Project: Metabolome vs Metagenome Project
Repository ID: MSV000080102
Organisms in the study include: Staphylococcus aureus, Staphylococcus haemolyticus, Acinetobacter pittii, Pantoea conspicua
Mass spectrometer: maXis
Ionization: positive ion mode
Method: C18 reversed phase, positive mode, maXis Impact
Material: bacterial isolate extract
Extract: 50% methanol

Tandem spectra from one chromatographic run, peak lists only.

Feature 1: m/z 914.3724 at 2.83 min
-----
914.3732 : 100
698.2778 : 77
699.2820 : 30
585.2036 : 28
670.2881 : 21
680.2653 : 19
129.0923 : 18
456.1738 : 17
188.0767 : 14
217.1034 : 14
189.0752 : 12
567.1956 : 10
912.3649 : 10
344.1535 : 10
171.0618 : 10
468.2079 : 10
355.1337 : 10
557.2056 : 9
586.2089 : 9
84.0737 : 8
268.1068 : 8
681.2786 : 8
-----

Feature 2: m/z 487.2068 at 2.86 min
-----
211.1296 : 100
110.0636 : 61
129.0929 : 59
217.1047 : 56
272.1156 : 54
120.0725 : 48
263.1208 : 39
183.1365 : 38
86.0889 : 32
244.1125 : 32
245.0993 : 31
442.2115 : 30
414.2167 : 27
226.1040 : 26
155.0709 : 25
175.1055 : 24
212.1311 : 24
136.0699 : 24
279.1514 : 23
379.1805 : 22
130.0436 : 21
199.0942 : 21
-----

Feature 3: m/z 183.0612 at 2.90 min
-----
183.0610 : 100
115.0342 : 37
142.0418 : 12
168.0397 : 11
116.0374 : 5
167.0329 : 4
181.0476 : 4
140.0243 : 3
156.0530 : 3
129.0459 : 3
169.0412 : 3
141.0336 : 3
143.0450 : 3
166.0377 : 2
154.0405 : 2
155.0447 : 1
130.0421 : 1
89.0246 : 1
-----

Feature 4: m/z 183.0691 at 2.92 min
-----
183.0692 : 100
115.0394 : 45
168.0475 : 13
142.0477 : 9
116.0421 : 6
167.0401 : 6
140.0322 : 3
141.0397 : 2
143.0494 : 2
156.0615 : 2
181.0546 : 2
154.0461 : 2
129.0527 : 2
155.0493 : 2
128.0446 : 2
130.0484 : 1
169.0509 : 1
138.1095 : 1
-----

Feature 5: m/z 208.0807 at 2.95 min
-----
120.0712 : 100
103.0456 : 31
138.1165 : 18
98.0515 : 14
121.0737 : 14
154.0621 : 13
114.0812 : 13
183.1361 : 12
93.0619 : 7
161.0943 : 6
155.1418 : 5
137.0982 : 5
153.0573 : 4
194.1029 : 4
110.0518 : 4
94.0212 : 4
86.0876 : 4
107.0409 : 4
109.0188 : 3
149.0953 : 3
165.1262 : 3
82.0584 : 3
-----

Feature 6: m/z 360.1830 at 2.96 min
-----
86.0891 : 100
201.1087 : 95
120.0715 : 50
136.0650 : 49
188.0561 : 45
200.1249 : 41
152.0587 : 40
183.0994 : 40
247.1103 : 39
138.0784 : 37
116.0588 : 35
132.0908 : 34
129.0907 : 34
146.0466 : 34
185.1502 : 33
217.1121 : 32
229.0989 : 31
155.1042 : 31
166.0745 : 30
137.0589 : 29
143.1063 : 28
148.0482 : 28
-----

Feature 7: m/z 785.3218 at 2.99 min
-----
785.3229 : 100
417.1814 : 54
229.0826 : 44
710.2930 : 27
201.0897 : 26
597.2205 : 21
711.2973 : 17
342.1560 : 17
369.1470 : 16
418.1877 : 16
466.1915 : 15
171.0622 : 15
129.0914 : 15
240.1145 : 14
189.0730 : 14
155.0686 : 14
351.1376 : 12
153.0906 : 11
521.2305 : 11
682.3034 : 10
127.0770 : 9
302.1103 : 9
-----

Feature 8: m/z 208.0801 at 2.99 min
-----
120.0707 : 100
103.0447 : 38
121.0741 : 27
98.0518 : 16
138.1171 : 13
127.0768 : 10
154.0618 : 9
137.0987 : 8
104.0507 : 7
91.0456 : 7
107.0355 : 7
114.0838 : 7
137.0645 : 7
153.0568 : 6
123.0846 : 6
183.1352 : 6
178.0833 : 6
97.0544 : 6
161.0940 : 6
77.0314 : 5
144.0483 : 5
107.0666 : 5
-----

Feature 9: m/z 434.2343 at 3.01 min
-----
244.1108 : 100
147.0646 : 74
129.0932 : 68
216.1189 : 38
110.0616 : 38
130.0401 : 36
120.0718 : 31
256.1459 : 29
84.0734 : 28
297.1679 : 23
254.1289 : 22
245.1139 : 22
315.1787 : 21
227.0865 : 20
169.1212 : 20
115.0791 : 18
201.1097 : 18
112.0774 : 17
197.1146 : 17
428.2509 : 16
369.2240 : 15
412.2241 : 15
-----

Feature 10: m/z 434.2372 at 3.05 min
-----
244.1125 : 100
129.0937 : 56
147.0662 : 52
110.0640 : 51
227.0867 : 38
171.0666 : 38
120.0730 : 38
130.0416 : 31
84.0737 : 30
226.1035 : 29
112.0766 : 29
86.0904 : 28
270.1637 : 26
256.1442 : 25
139.0787 : 25
211.1279 : 24
197.1186 : 24
143.0728 : 24
322.1666 : 24
175.1047 : 21
240.1478 : 21
216.1182 : 21
-----

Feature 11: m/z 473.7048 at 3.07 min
-----
244.1497 : 100
120.0714 : 93
398.1456 : 85
129.0932 : 84
155.1076 : 77
147.1035 : 76
245.1113 : 75
171.0652 : 69
284.1425 : 56
84.0749 : 48
267.1139 : 45
110.0878 : 45
239.1225 : 45
155.0720 : 44
143.1087 : 42
211.1299 : 38
189.1111 : 37
217.1191 : 36
310.1539 : 34
126.0830 : 32
183.1376 : 30
415.1715 : 30
-----

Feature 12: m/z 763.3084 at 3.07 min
-----
155.0704 : 100
568.2665 : 87
511.2491 : 75
171.0648 : 75
129.0932 : 72
127.0772 : 70
226.1033 : 69
644.2889 : 66
479.2281 : 63
286.1580 : 63
213.0720 : 50
284.1059 : 46
212.0891 : 44
189.0764 : 40
169.1222 : 40
199.1662 : 39
185.0803 : 38
120.0720 : 36
197.1186 : 35
645.2889 : 35
228.1160 : 34
242.0949 : 33
-----

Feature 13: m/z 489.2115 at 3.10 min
-----
245.1101 : 100
246.1126 : 16
120.0713 : 15
217.1169 : 14
263.1184 : 12
244.1109 : 6
154.0627 : 5
136.0658 : 4
201.1080 : 4
116.0607 : 4
102.0473 : 3
341.1536 : 3
247.1170 : 3
171.0631 : 3
197.1111 : 3
155.0685 : 3
229.0982 : 3
129.0927 : 3
181.0819 : 2
115.0769 : 2
121.0753 : 2
148.0513 : 2
-----

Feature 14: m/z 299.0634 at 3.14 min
-----
255.0773 : 100
213.0338 : 55
299.0640 : 51
214.0408 : 27
211.1085 : 22
256.0792 : 19
227.0475 : 13
223.1063 : 11
130.0554 : 11
240.0185 : 10
173.0162 : 10
222.0987 : 10
221.0909 : 9
226.0402 : 8
155.0494 : 6
212.1133 : 5
281.0536 : 5
162.0272 : 5
215.0406 : 5
186.0246 : 5
172.0106 : 5
142.0562 : 5
-----

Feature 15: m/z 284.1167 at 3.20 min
-----
130.0547 : 100
120.0708 : 30
131.0574 : 14
267.0904 : 11
125.0609 : 8
154.0635 : 8
245.1104 : 6
223.0707 : 6
98.0522 : 6
169.0462 : 5
159.0810 : 5
199.0471 : 5
217.1181 : 5
214.0819 : 5
268.0943 : 5
201.1208 : 5
264.0823 : 5
211.0668 : 5
160.0382 : 4
93.0601 : 4
239.0978 : 4
132.0696 : 4
-----

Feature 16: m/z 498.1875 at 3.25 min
-----
447.6667 : 100
467.1898 : 94
498.1858 : 68
399.1455 : 61
181.0815 : 59
467.6898 : 54
448.1690 : 52
209.0753 : 42
120.0709 : 38
110.0618 : 37
169.1205 : 34
129.0919 : 30
424.6675 : 29
183.1348 : 28
226.1001 : 27
155.0700 : 27
136.0629 : 26
390.1390 : 26
468.1900 : 25
328.1230 : 25
448.6696 : 24
438.6629 : 20
-----

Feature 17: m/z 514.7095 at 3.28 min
-----
212.0874 : 100
183.1360 : 60
148.0493 : 36
419.1598 : 34
167.0699 : 29
235.0750 : 27
184.0945 : 20
129.0922 : 19
175.0586 : 17
86.0899 : 16
130.0408 : 16
157.0498 : 16
211.1292 : 16
203.0515 : 15
213.0903 : 15
309.1304 : 15
300.0966 : 14
110.0626 : 13
306.0818 : 13
274.0818 : 12
195.0628 : 11
502.2130 : 11
-----

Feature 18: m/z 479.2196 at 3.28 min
-----
217.1033 : 100
226.1018 : 89
181.0843 : 81
209.0772 : 56
314.1472 : 52
115.0783 : 49
323.1464 : 33
183.1358 : 27
120.0717 : 24
198.1091 : 22
199.0916 : 20
227.1082 : 20
296.1397 : 18
436.2216 : 18
110.0622 : 17
211.1283 : 17
129.0931 : 15
406.1772 : 15
210.0787 : 14
187.0956 : 14
195.0985 : 13
218.1044 : 12
-----

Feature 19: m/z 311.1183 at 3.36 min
-----
120.0727 : 100
136.0660 : 89
107.0412 : 60
114.0340 : 29
146.0496 : 27
137.0680 : 27
195.1019 : 25
91.0486 : 23
103.0485 : 23
238.1062 : 22
130.0570 : 20
118.0563 : 19
113.0278 : 18
121.0760 : 17
163.0765 : 16
205.0819 : 15
311.1151 : 14
109.0692 : 14
85.0345 : 14
116.0400 : 13
265.1232 : 12
281.1155 : 12
-----

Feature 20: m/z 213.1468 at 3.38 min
-----
140.1347 : 100
113.0261 : 24
114.0833 : 24
195.0781 : 24
185.1533 : 19
213.1476 : 19
141.1357 : 18
98.0892 : 18
168.1264 : 16
114.0391 : 13
197.0935 : 11
86.0896 : 10
185.0613 : 9
167.0502 : 9
211.1100 : 9
126.0819 : 8
98.0550 : 8
170.0891 : 7
196.0844 : 7
168.0606 : 7
154.0570 : 7
140.0411 : 7
-----

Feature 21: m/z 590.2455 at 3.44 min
-----
590.2452 : 100
477.1680 : 55
350.1848 : 37
237.1083 : 17
378.1059 : 16
478.1707 : 14
351.1877 : 8
431.1652 : 8
169.1234 : 6
263.0498 : 5
235.0571 : 4
120.0739 : 4
379.1085 : 4
86.0907 : 4
238.1099 : 4
360.0919 : 4
129.0944 : 3
197.1171 : 3
155.0741 : 3
263.1235 : 3
432.1671 : 2
544.2393 : 2
-----

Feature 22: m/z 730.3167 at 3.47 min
-----
244.1523 : 100
730.3156 : 86
217.1219 : 31
340.1122 : 28
226.1419 : 24
129.0949 : 19
147.1031 : 16
245.1548 : 13
189.0750 : 11
120.0727 : 11
169.1234 : 11
488.2569 : 11
171.0671 : 10
459.1804 : 9
245.1149 : 8
244.1179 : 7
155.0719 : 7
127.0800 : 7
187.0950 : 6
110.0637 : 6
86.0903 : 6
391.2119 : 6
-----

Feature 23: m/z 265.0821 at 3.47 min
-----
206.0722 : 100
265.0822 : 64
247.0735 : 33
207.0785 : 28
219.0801 : 25
185.0600 : 15
167.0514 : 12
248.0771 : 10
235.0740 : 7
205.0653 : 6
208.0818 : 6
220.0825 : 5
209.0939 : 5
182.0387 : 4
193.0701 : 3
218.0700 : 3
234.0627 : 3
120.0752 : 3
236.0797 : 3
130.0567 : 2
165.0162 : 2
168.0551 : 2
-----

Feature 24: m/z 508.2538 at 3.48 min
-----
244.1516 : 100
136.0682 : 83
337.2027 : 81
217.1206 : 74
183.1394 : 59
120.0738 : 54
252.1188 : 52
155.0739 : 42
129.0949 : 40
365.1955 : 32
245.1127 : 28
84.0751 : 26
229.1407 : 25
240.1551 : 23
261.1075 : 23
130.0787 : 20
233.1160 : 20
226.1441 : 17
170.0515 : 17
147.1039 : 17
98.0526 : 16
209.1181 : 15
-----

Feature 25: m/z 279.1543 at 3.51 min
-----
231.0996 : 100
120.0741 : 65
91.0482 : 50
175.0770 : 40
186.0807 : 31
203.1065 : 28
130.0577 : 22
158.0493 : 20
103.0478 : 19
86.0901 : 17
147.0820 : 16
232.1021 : 16
131.0410 : 12
146.0525 : 12
158.0877 : 10
84.0378 : 9
176.0792 : 8
118.0555 : 8
124.0804 : 8
187.0841 : 8
203.0685 : 8
128.0394 : 8
-----

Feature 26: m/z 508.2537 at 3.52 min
-----
171.0666 : 100
120.0743 : 80
265.0545 : 70
136.0690 : 65
318.1275 : 52
217.1225 : 49
155.0724 : 49
337.2030 : 47
129.0931 : 38
110.0637 : 32
243.0734 : 32
183.1390 : 29
244.1499 : 28
233.1498 : 28
245.1148 : 26
201.1074 : 25
143.0730 : 22
226.1396 : 22
229.1440 : 21
86.0902 : 21
172.0670 : 21
365.1980 : 20
-----

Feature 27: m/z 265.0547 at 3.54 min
-----
206.0735 : 100
247.0722 : 43
219.0772 : 31
207.0772 : 24
170.0581 : 18
185.0626 : 18
149.1009 : 17
223.0754 : 17
91.0488 : 15
130.0578 : 15
144.0709 : 15
121.0565 : 14
220.0429 : 14
178.0895 : 13
116.0412 : 13
136.9714 : 13
185.9705 : 12
248.0833 : 12
143.0553 : 12
188.0283 : 12
201.1172 : 12
222.1154 : 12
-----

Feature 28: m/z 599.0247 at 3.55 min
-----
263.1245 : 100
181.1229 : 56
129.0945 : 51
209.1170 : 49
338.1520 : 44
153.1299 : 39
86.0916 : 34
120.0736 : 32
215.1261 : 30
226.1053 : 25
234.1319 : 24
171.0671 : 23
228.1194 : 21
217.0695 : 20
270.0936 : 20
130.0783 : 20
84.0763 : 20
102.0487 : 20
213.0759 : 19
244.1160 : 19
199.0606 : 19
259.0796 : 19
-----

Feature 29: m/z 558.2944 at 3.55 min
-----
263.1241 : 100
360.1714 : 74
361.1740 : 21
129.0953 : 19
264.1263 : 16
120.0736 : 15
171.1396 : 11
130.0421 : 11
126.0472 : 10
102.0483 : 9
148.0523 : 9
229.1398 : 9
197.1162 : 8
195.1013 : 8
201.1109 : 8
171.0634 : 7
86.0908 : 7
127.0812 : 7
167.1106 : 7
84.0380 : 6
327.1893 : 6
110.0637 : 6
-----

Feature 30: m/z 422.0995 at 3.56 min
-----
152.0625 : 100
134.0529 : 65
271.0448 : 51
422.0980 : 19
272.0498 : 11
153.0648 : 10
120.0750 : 9
135.0554 : 5
124.0699 : 4
102.0511 : 4
129.0949 : 4
247.1294 : 4
183.1385 : 3
155.0712 : 3
174.1202 : 3
168.0939 : 3
308.1042 : 3
306.2010 : 3
273.0492 : 3
188.0563 : 3
245.1073 : 2
268.0531 : 2
-----

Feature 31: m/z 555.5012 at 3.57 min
-----
229.1422 : 100
326.1887 : 90
360.1712 : 88
129.0947 : 83
263.1258 : 78
148.0530 : 42
102.0481 : 33
84.0753 : 29
120.0738 : 27
200.1291 : 26
130.0426 : 24
201.1120 : 23
84.0394 : 22
86.0905 : 21
216.1219 : 21
327.1931 : 20
230.1449 : 19
195.1017 : 17
197.1166 : 16
219.1386 : 14
229.1060 : 14
136.0687 : 14
-----

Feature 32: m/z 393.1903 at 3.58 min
-----
120.0734 : 100
159.0822 : 24
130.0579 : 23
121.0768 : 23
177.0932 : 22
86.0912 : 20
132.0757 : 18
136.0679 : 18
284.1309 : 16
110.0636 : 16
296.1788 : 15
213.0727 : 15
233.1525 : 15
245.0791 : 14
120.0412 : 14
219.1378 : 13
170.0529 : 13
122.0665 : 13
146.0535 : 12
211.1026 : 12
145.0667 : 11
282.0872 : 11
-----

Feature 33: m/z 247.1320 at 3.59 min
-----
120.0747 : 100
174.1189 : 51
113.0279 : 33
103.0484 : 22
121.0769 : 13
105.0631 : 9
156.0816 : 8
175.1214 : 8
117.0629 : 6
157.0912 : 6
91.0499 : 6
129.0623 : 6
100.0687 : 5
118.0591 : 5
85.0342 : 5
130.0592 : 4
119.0659 : 4
219.1402 : 4
93.0645 : 3
142.0723 : 3
202.1147 : 3
131.0423 : 3
-----

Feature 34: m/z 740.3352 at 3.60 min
-----
129.0952 : 100
148.0530 : 69
247.1172 : 60
102.0495 : 57
216.1229 : 54
120.0730 : 36
201.0766 : 34
197.1185 : 29
173.0839 : 27
201.1137 : 24
155.0742 : 24
657.9695 : 23
229.1049 : 22
147.0696 : 21
187.0989 : 21
84.0387 : 20
183.1057 : 19
658.3055 : 18
84.0751 : 18
136.0678 : 18
130.0438 : 18
169.0886 : 18
-----

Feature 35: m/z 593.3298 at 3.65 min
-----
337.2046 : 100
229.1422 : 89
183.1395 : 77
155.0727 : 76
365.1964 : 56
252.1198 : 49
120.0742 : 41
593.3282 : 39
129.0946 : 34
86.0904 : 27
110.0639 : 27
263.1258 : 24
211.1305 : 24
207.1011 : 22
219.1369 : 20
338.2093 : 19
136.0687 : 18
159.0748 : 18
184.1403 : 17
235.0928 : 17
141.0940 : 16
240.1574 : 15
-----

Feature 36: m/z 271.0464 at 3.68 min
-----
271.0465 : 100
215.0603 : 48
169.0562 : 41
197.0490 : 34
153.0107 : 25
225.0421 : 18
141.0620 : 18
253.0370 : 14
243.0527 : 13
216.0623 : 9
167.0636 : 8
241.1188 : 7
254.1179 : 7
223.1108 : 7
198.0535 : 5
168.0521 : 5
144.0730 : 5
118.0332 : 5
91.0490 : 4
254.0371 : 4
123.0853 : 4
182.0768 : 4
-----

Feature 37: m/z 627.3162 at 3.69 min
-----
155.0741 : 100
183.1411 : 61
120.0741 : 58
627.3150 : 57
365.1996 : 56
337.2061 : 56
129.0955 : 44
252.1225 : 44
217.1228 : 42
512.2585 : 40
484.2674 : 38
211.1327 : 33
86.0912 : 26
268.1516 : 25
485.2670 : 21
245.1195 : 20
480.2584 : 18
127.0793 : 18
227.0947 : 18
624.0031 : 17
102.0496 : 17
156.0750 : 16
-----

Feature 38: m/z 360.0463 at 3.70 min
-----
239.0162 : 100
160.0133 : 76
241.0311 : 40
211.0213 : 25
120.0732 : 24
217.1226 : 22
267.0092 : 22
116.0639 : 21
257.0264 : 20
172.0159 : 19
208.0503 : 18
155.0739 : 16
130.0574 : 16
213.0381 : 14
252.1217 : 14
186.0288 : 14
240.0195 : 13
155.0555 : 11
195.0464 : 10
175.1106 : 10
182.0518 : 10
242.0356 : 10
-----

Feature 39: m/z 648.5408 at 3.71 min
-----
129.0960 : 100
120.0749 : 29
169.1248 : 25
86.0919 : 24
102.0500 : 23
84.0766 : 23
245.0695 : 20
226.1073 : 20
136.0683 : 19
200.1319 : 18
187.0640 : 17
141.0585 : 16
130.0580 : 16
169.0887 : 16
212.0928 : 15
171.1046 : 15
183.1032 : 14
143.1131 : 14
229.1048 : 13
115.0802 : 13
227.0970 : 13
213.0764 : 12
-----

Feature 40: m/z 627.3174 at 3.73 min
-----
155.0730 : 100
627.3171 : 76
512.2595 : 65
337.2065 : 58
183.1407 : 57
484.2653 : 56
120.0747 : 54
365.2009 : 52
129.0958 : 49
217.1237 : 40
623.9998 : 39
485.2772 : 34
268.1512 : 32
252.1226 : 32
211.1334 : 26
229.1417 : 26
399.1831 : 23
302.1340 : 23
480.2550 : 22
171.0668 : 21
624.2725 : 21
116.0638 : 20
-----

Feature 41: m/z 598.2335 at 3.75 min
-----
120.0737 : 100
243.1189 : 62
129.0943 : 51
197.1182 : 46
159.0833 : 40
132.0947 : 36
359.1350 : 30
102.0484 : 29
130.0557 : 24
86.0917 : 23
249.1093 : 23
244.1166 : 22
226.1062 : 21
274.1017 : 19
277.1031 : 18
302.0966 : 17
199.0971 : 16
181.0861 : 16
170.0510 : 16
121.0777 : 16
244.0785 : 15
391.1385 : 15
-----

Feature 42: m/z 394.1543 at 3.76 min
-----
145.0676 : 100
156.0711 : 88
168.0712 : 86
203.0713 : 72
130.0568 : 67
229.0846 : 62
183.0805 : 61
120.0729 : 53
217.0852 : 53
132.0725 : 39
157.0687 : 32
146.0518 : 31
188.0607 : 30
136.0693 : 29
144.0717 : 28
118.0580 : 25
185.0932 : 22
182.0709 : 21
170.0530 : 21
129.0948 : 20
129.0640 : 19
177.0920 : 19
-----

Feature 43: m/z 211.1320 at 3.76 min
-----
130.0582 : 100
154.0631 : 28
193.0644 : 24
169.0657 : 20
131.0608 : 19
209.0480 : 18
183.1402 : 18
185.0645 : 18
140.0417 : 16
211.1284 : 15
168.0588 : 14
108.0629 : 13
197.9866 : 13
190.0096 : 12
154.9814 : 11
182.0400 : 11
117.0563 : 10
108.0360 : 10
84.9602 : 9
115.0488 : 9
139.0060 : 9
102.0587 : 9
-----

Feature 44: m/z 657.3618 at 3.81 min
-----
360.1734 : 100
263.1258 : 45
361.1761 : 19
199.1344 : 15
171.1407 : 9
264.1281 : 8
197.1177 : 5
459.2354 : 5
195.1028 : 3
169.1257 : 3
126.0483 : 3
362.1769 : 3
298.1971 : 2
395.2450 : 2
280.1861 : 2
296.1806 : 2
-----

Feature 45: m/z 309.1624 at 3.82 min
-----
244.0996 : 100
196.0830 : 70
130.0576 : 50
309.1643 : 37
245.1033 : 31
120.0752 : 30
100.0150 : 28
237.1195 : 28
230.0840 : 25
290.0993 : 24
144.0376 : 22
181.0666 : 20
266.0722 : 19
236.1166 : 19
167.0615 : 18
100.0726 : 18
126.0923 : 18
146.0251 : 17
154.0722 : 17
151.0790 : 17
198.1072 : 16
213.0616 : 15
-----

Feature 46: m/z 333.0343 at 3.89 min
-----
333.0347 : 100
130.0525 : 41
331.1825 : 32
120.0716 : 27
170.0440 : 19
84.0732 : 15
156.0648 : 15
244.1142 : 15
182.0648 : 14
177.0340 : 14
138.0419 : 13
308.0382 : 13
273.0771 : 12
156.0871 : 11
212.0937 : 11
131.0657 : 11
119.0377 : 10
188.0626 : 10
132.0695 : 10
215.0685 : 9
219.0574 : 9
227.0103 : 9
-----

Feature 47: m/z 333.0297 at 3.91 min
-----
333.0288 : 100
331.1728 : 27
130.0542 : 24
108.0341 : 15
158.0089 : 14
189.0512 : 12
131.0543 : 11
271.0666 : 11
206.0656 : 10
317.0927 : 10
266.0988 : 10
220.0373 : 9
331.1076 : 9
85.0680 : 9
177.0289 : 9
128.0489 : 9
107.0634 : 9
122.9826 : 9
242.0984 : 9
188.1295 : 8
311.0423 : 8
253.0750 : 8
-----

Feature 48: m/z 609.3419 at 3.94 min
-----
351.1925 : 100
266.1060 : 56
183.1442 : 40
379.1857 : 28
352.1951 : 18
478.2508 : 8
267.1083 : 7
183.0705 : 7
450.2564 : 7
129.0980 : 7
380.1891 : 6
231.1625 : 6
238.1122 : 6
184.1476 : 5
211.1385 : 3
451.2581 : 3
353.1996 : 2
479.2561 : 2
169.0564 : 2
-----

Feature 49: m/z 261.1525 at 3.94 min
-----
120.0772 : 100
188.1383 : 28
103.0507 : 19
105.0656 : 11
113.0306 : 11
121.0802 : 9
132.0772 : 8
216.1331 : 7
189.1410 : 6
170.1003 : 5
86.0940 : 4
114.0886 : 4
114.0386 : 4
131.0435 : 4
91.0510 : 3
261.1499 : 3
146.0907 : 3
233.1574 : 3
93.0662 : 3
130.0613 : 3
129.0661 : 2
169.0745 : 2
-----

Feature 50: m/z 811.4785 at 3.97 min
-----
360.1956 : 100
361.1983 : 23
263.1425 : 22
452.2911 : 20
353.2214 : 20
254.1529 : 15
325.2267 : 14
424.2952 : 14
155.0831 : 8
811.4791 : 8
197.1309 : 7
169.1356 : 6
226.1583 : 6
453.2938 : 6
459.2630 : 5
354.2257 : 4
264.1455 : 4
362.2027 : 3
308.2000 : 3
549.3436 : 3
407.2693 : 3
195.1150 : 3
-----

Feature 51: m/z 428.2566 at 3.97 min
-----
298.1795 : 100
197.1310 : 76
199.1102 : 70
263.1414 : 59
397.2481 : 54
169.1356 : 54
171.1147 : 45
296.1996 : 43
299.1822 : 23
280.1691 : 22
369.2524 : 21
360.1956 : 17
171.1511 : 15
398.2511 : 12
236.1417 : 11
379.2360 : 11
395.2687 : 11
297.2019 : 11
198.1332 : 11
199.1455 : 10
264.1458 : 9
200.1125 : 8
-----

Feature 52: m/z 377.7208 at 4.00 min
-----
197.1247 : 100
169.1304 : 91
296.1909 : 61
263.1337 : 15
170.1332 : 13
198.1283 : 11
297.1943 : 10
367.2621 : 9
120.0779 : 9
294.1756 : 8
195.1089 : 7
360.1844 : 6
183.0562 : 6
171.1437 : 6
184.1357 : 5
264.1361 : 5
167.1136 : 5
135.1050 : 4
199.1370 : 4
293.1886 : 3
268.1949 : 3
365.2446 : 3
-----

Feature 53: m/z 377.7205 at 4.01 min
-----
197.1248 : 100
169.1306 : 95
296.1908 : 42
183.0551 : 23
198.1273 : 15
263.1339 : 15
170.1323 : 14
120.0789 : 11
184.1347 : 9
297.1935 : 9
294.1737 : 9
171.1456 : 6
359.0956 : 5
365.2478 : 5
367.2628 : 5
195.1069 : 5
199.1376 : 4
313.0954 : 4
138.0353 : 4
98.0566 : 4
184.0590 : 4
268.1913 : 4
-----

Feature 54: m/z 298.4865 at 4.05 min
-----
121.0654 : 100
120.0819 : 96
207.0888 : 55
281.1524 : 51
103.0529 : 46
158.9823 : 45
184.0556 : 43
91.0524 : 41
196.0782 : 40
201.0535 : 38
202.1164 : 38
253.0847 : 37
239.0967 : 36
140.9936 : 36
222.0579 : 36
252.1024 : 34
165.0331 : 34
251.1138 : 32
210.0208 : 32
202.0767 : 31
254.0806 : 30
281.2171 : 30
-----

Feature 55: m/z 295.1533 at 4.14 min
-----
120.0843 : 100
130.0689 : 19
103.0566 : 18
222.1350 : 18
113.0367 : 15
121.0883 : 7
91.0554 : 6
144.0865 : 6
85.0418 : 6
131.0765 : 5
154.0677 : 4
205.1054 : 4
148.0788 : 3
295.1511 : 3
171.0969 : 3
158.0645 : 3
250.1328 : 3
204.0966 : 2
93.0715 : 2
223.1387 : 2
267.1544 : 2
182.0689 : 2
-----

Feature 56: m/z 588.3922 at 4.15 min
-----
245.1366 : 100
217.1407 : 80
211.1509 : 75
183.1555 : 71
358.2224 : 49
120.0846 : 48
588.3909 : 25
471.3098 : 20
86.0984 : 19
129.1054 : 18
441.3185 : 18
231.1773 : 18
324.2413 : 17
169.1385 : 16
199.1864 : 16
197.1356 : 16
246.1413 : 15
443.3145 : 14
184.1587 : 13
472.3106 : 12
295.1513 : 12
227.1799 : 9
-----

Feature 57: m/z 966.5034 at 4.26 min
-----
360.1841 : 100
361.1859 : 19
508.2634 : 15
409.1985 : 11
263.1330 : 11
607.3283 : 8
509.2672 : 4
480.2689 : 3
381.2033 : 3
459.2486 : 3
410.2005 : 2
362.1887 : 2
169.1297 : 2
608.3302 : 2
-----

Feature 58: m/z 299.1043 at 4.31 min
-----
299.1023 : 100
211.0508 : 24
225.0677 : 23
252.1460 : 11
255.1443 : 11
197.1241 : 11
88.0117 : 11
195.0473 : 11
271.0760 : 11
158.0604 : 9
269.9073 : 9
282.0999 : 8
188.0376 : 8
231.1136 : 8
105.0726 : 8
149.0284 : 8
170.0329 : 8
203.9874 : 8
297.2117 : 8
213.0638 : 8
276.1121 : 8
235.0682 : 7
-----

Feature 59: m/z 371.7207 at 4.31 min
-----
155.0782 : 100
284.1330 : 86
127.0839 : 75
183.1467 : 50
256.1383 : 44
217.1292 : 38
120.0775 : 33
302.1442 : 28
195.1467 : 25
285.1374 : 17
128.0852 : 16
86.0942 : 15
223.1406 : 13
138.0759 : 12
211.1384 : 11
257.1400 : 11
132.0793 : 11
118.0834 : 10
274.1482 : 10
172.1076 : 8
167.0573 : 8
198.1223 : 8
-----

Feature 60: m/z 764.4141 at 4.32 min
-----
764.4144 : 100
665.3489 : 16
619.3425 : 7
120.0783 : 6
666.3470 : 6
263.1354 : 4
84.0785 : 4
229.1507 : 4
360.1868 : 3
552.2661 : 3
136.0698 : 3
129.1003 : 3
185.1620 : 3
553.2704 : 3
86.0940 : 3
502.7285 : 3
204.1294 : 3
183.1482 : 2
284.1332 : 2
706.3698 : 2
364.2072 : 2
217.1346 : 2
-----

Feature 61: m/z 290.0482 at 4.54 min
-----
244.0432 : 100
216.0128 : 71
245.0464 : 26
210.0555 : 23
290.0483 : 18
160.0386 : 18
227.0163 : 15
217.0163 : 13
211.0618 : 11
199.0216 : 11
246.0431 : 8
132.0429 : 7
216.0485 : 7
229.0217 : 6
189.0033 : 6
200.0716 : 6
198.0548 : 5
105.0347 : 5
218.0125 : 4
171.0226 : 4
243.0384 : 4
144.0407 : 4
-----

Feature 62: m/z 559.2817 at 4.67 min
-----
502.7420 : 100
559.2817 : 98
429.2067 : 77
120.0813 : 71
503.2436 : 59
407.1929 : 49
480.7296 : 47
457.7275 : 42
429.7093 : 38
479.7366 : 36
481.2290 : 31
420.2004 : 30
458.2249 : 30
396.6997 : 29
323.1638 : 28
407.6952 : 26
503.7360 : 24
423.2275 : 23
309.1530 : 23
397.6980 : 21
420.1535 : 21
453.2401 : 18
-----

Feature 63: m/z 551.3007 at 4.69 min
-----
169.1340 : 100
495.2521 : 83
382.1753 : 80
381.2130 : 74
310.1418 : 63
409.2074 : 50
445.2609 : 39
481.2377 : 39
110.0721 : 38
292.1294 : 35
188.0677 : 35
129.1021 : 33
195.0766 : 31
170.1349 : 30
197.1268 : 29
311.1442 : 28
496.2619 : 28
383.1767 : 28
140.0688 : 27
279.1461 : 25
167.0890 : 24
445.7553 : 24
-----
